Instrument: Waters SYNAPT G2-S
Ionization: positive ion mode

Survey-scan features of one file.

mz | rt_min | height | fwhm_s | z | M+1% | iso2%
291.215 | 23.47 | 2.7e2 | 2 | - | - | -
614.471 | 23.47 | 2.8e2 | 3 | - | - | -
452.384 | 23.47 | 2.5e2 | 3 | - | - | -
854.170 | 23.48 | 4.3e2 | 2 | - | - | -
810.114 | 23.48 | 4.2e2 | 2 | - | - | -
653.391 | 23.48 | 2.3e2 | 4 | - | - | -
335.335 | 23.49 | 3.9e2 | 11 | - | - | -
430.381 | 23.50 | 2.1e2 | 6 | - | - | -
180.975 | 23.50 | 2.0e2 | 9 | - | - | -
314.875 | 23.50 | 4.3e2 | 2 | - | - | -
320.235 | 23.50 | 3.0e2 | 3 | - | - | -
559.315 | 23.50 | 2.9e2 | 3 | - | - | -
309.320 | 23.50 | 2.6e2 | 18 | - | - | -
446.258 | 23.51 | 4.3e2 | 5 | - | - | -
283.210 | 23.51 | 2.9e2 | 3 | - | - | -
270.309 | 23.51 | 4.2e2 | 3 | - | - | -
337.277 | 23.51 | 3.3e2 | 1 | - | - | -
840.141 | 23.51 | 2.6e2 | 5 | - | - | -
910.083 | 23.51 | 2.3e2 | 2 | - | - | -
482.395 | 23.52 | 3.3e2 | 3 | - | - | -
543.306 | 23.52 | 2.3e2 | 7 | - | - | -
306.220 | 23.53 | 2.2e2 | 2 | - | - | -
908.133 | 23.53 | 3.2e2 | 2 | - | - | -
496.412 | 23.53 | 3.1e2 | 2 | - | - | -
331.210 | 23.53 | 3.0e2 | 3 | - | - | -
514.284 | 23.53 | 2.2e2 | 6 | - | - | -
279.088 | 23.53 | 2.2e2 | 2 | - | - | -
330.246 | 23.54 | 2.0e2 | 9 | - | - | -
125.105 | 23.54 | 2.1e2 | 7 | - | - | -
584.460 | 23.55 | 4.1e2 | 3 | - | - | -
320.237 | 23.55 | 3.7e2 | 1 | - | - | -
301.215 | 23.55 | 2.7e2 | 2 | - | - | -
368.421 | 23.55 | 2.1e2 | 2 | - | - | -
305.557 | 23.55 | 3.5e2 | 1 | - | - | -
837.132 | 23.55 | 3.4e2 | 3 | - | - | -
314.874 | 23.55 | 3.8e2 | 2 | - | - | -
888.091 | 23.55 | 2.2e2 | 3 | - | - | -
192.155 | 23.55 | 2.2e2 | 8 | - | - | -
824.136 | 23.56 | 3.8e2 | 2 | - | - | -
503.303 | 23.58 | 3.0e2 | 3 | - | - | -
256.296 | 23.58 | 2.3e2 | 5 | - | - | -
482.402 | 23.58 | 2.1e2 | 1 | - | - | -
338.352 | 23.59 | 3.2e2 | 5 | - | - | -
888.152 | 23.59 | 3.1e2 | 6 | - | - | -
325.205 | 23.62 | 2.9e2 | 7 | - | - | -
446.262 | 23.62 | 2.7e2 | 4 | - | - | -
346.324 | 23.62 | 2.2e2 | 6 | - | - | -
910.083 | 23.62 | 2.1e2 | 6 | - | - | -
461.265 | 23.63 | 2.6e2 | 7 | - | - | -
768.107 | 23.64 | 4.1e2 | 4 | - | - | -
313.562 | 23.64 | 2.6e2 | 4 | - | - | -
860.127 | 23.64 | 2.5e2 | 3 | - | - | -
890.120 | 23.64 | 2.0e2 | 4 | - | - | -
504.314 | 23.64 | 4.1e2 | 10 | - | - | -
614.472 | 23.64 | 3.2e2 | 4 | - | - | -
305.557 | 23.64 | 2.3e2 | 5 | - | - | -
171.145 | 23.64 | 2.1e2 | 11 | - | - | -
908.134 | 23.65 | 3.3e2 | 1 | - | - | -
306.221 | 23.65 | 2.3e2 | 2 | - | - | -
492.274 | 23.65 | 2.0e2 | 8 | - | - | -
653.392 | 23.65 | 3.5e2 | 2 | - | - | -
514.280 | 23.65 | 2.8e2 | 5 | - | - | -
327.368 | 23.65 | 2.4e2 | 3 | - | - | -
839.156 | 23.65 | 4.0e2 | 2 | - | - | -
854.170 | 23.65 | 3.9e2 | 5 | - | - | -
386.740 | 23.65 | 2.3e2 | 3 | - | - | -
853.149 | 23.66 | 3.9e2 | 2 | - | - | -
505.258 | 23.66 | 3.0e2 | 1 | - | - | -
180.975 | 23.66 | 2.4e2 | 5 | - | - | -
292.135 | 23.66 | 2.1e2 | 8 | - | - | -
142.032 | 23.66 | 2.0e2 | 5 | - | - | -
338.355 | 23.66 | 4.2e2 | 3 | - | - | -
448.248 | 23.66 | 3.5e2 | 1 | - | - | -
513.301 | 23.66 | 2.1e2 | 4 | - | - | -
496.410 | 23.66 | 3.0e2 | 7 | - | - | -
532.750 | 23.67 | 2.6e2 | 8 | - | - | -
258.274 | 23.67 | 2.1e2 | 1 | - | - | -
851.157 | 23.67 | 3.8e2 | 1 | - | - | -
171.109 | 23.67 | 3.6e2 | 1 | - | - | -
653.385 | 23.67 | 3.0e2 | 1 | - | - | -
540.435 | 23.67 | 3.6e2 | 15 | 1 | 43 | -
256.296 | 23.67 | 3.5e2 | 1 | - | - | -
280.277 | 23.68 | 2.2e2 | 8 | - | - | -
837.126 | 23.68 | 2.7e2 | 1 | - | - | -
732.536 | 23.68 | 2.3e2 | 1 | - | - | -
337.277 | 23.68 | 3.9e2 | 3 | 2 | 53 | -
504.318 | 23.69 | 2.4e2 | 3 | - | - | -
890.101 | 23.69 | 2.4e2 | 10 | - | - | -
908.124 | 23.69 | 2.2e2 | 2 | - | - | -
286.330 | 23.69 | 3.1e2 | 3 | - | - | -
251.243 | 23.69 | 2.2e2 | 3 | - | - | -
468.378 | 23.69 | 2.1e2 | 4 | - | - | -
256.298 | 23.70 | 3.1e2 | 2 | - | - | -
320.236 | 23.70 | 3.0e2 | 2 | - | - | -
543.300 | 23.70 | 3.2e2 | 7 | - | - | -
526.423 | 23.70 | 2.9e2 | 3 | - | - | -
357.251 | 23.70 | 2.7e2 | 4 | - | - | -
688.505 | 23.70 | 2.6e2 | 3 | - | - | -
125.105 | 23.71 | 2.0e2 | 10 | - | - | -
309.320 | 23.71 | 4.1e2 | 5 | - | - | -
